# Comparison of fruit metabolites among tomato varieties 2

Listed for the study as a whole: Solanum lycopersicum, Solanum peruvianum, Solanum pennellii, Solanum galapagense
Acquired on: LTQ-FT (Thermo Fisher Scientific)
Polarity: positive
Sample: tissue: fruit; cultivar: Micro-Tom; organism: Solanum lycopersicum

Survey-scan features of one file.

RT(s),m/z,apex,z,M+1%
670,540.946,2.0e4,-,-
670,307.585,1.6e4,-,-
670,811.384,6.5e3,-,-
670,810.446,5.2e3,-,-
672,613.159,1.3e4,-,-
672,753.065,4.7e3,-,-
672,379.042,4.0e3,-,-
672,307.078,3.7e3,-,-
674,223.108,4.0e4,-,-
674,236.184,3.0e4,-,-
674,811.917,2.6e4,-,-
674,266.232,2.1e4,-,-
674,404.155,1.2e4,-,-
674,551.852,6.8e3,-,-
674,1139.651,6.4e3,-,-
674,394.338,6.3e3,-,-
674,553.261,5.5e3,-,-
674,609.240,4.8e3,-,-
675,307.083,6.4e4,-,-
675,380.036,7.6e3,-,-
675,819.414,7.0e3,-,-
677,324.207,1.3e4,-,-
677,207.159,1.3e4,-,-
677,224.186,8.7e3,-,-
679,250.209,6.8e3,-,-
679,540.603,5.2e3,3,95
680,249.203,3.5e3,-,-
682,294.264,2.3e4,-,-
682,382.029,1.1e4,-,-
682,245.077,8.0e3,-,-
684,818.411,1.8e4,-,-
684,625.274,9.1e3,-,-
684,357.129,8.3e3,-,-
684,376.028,7.2e3,-,-
685,374.108,1.2e4,-,-
685,143.118,9.4e3,-,-
685,325.113,6.9e3,-,-
685,1146.754,6.0e3,-,-
687,252.216,9.0e3,-,-
687,612.207,7.9e3,-,-
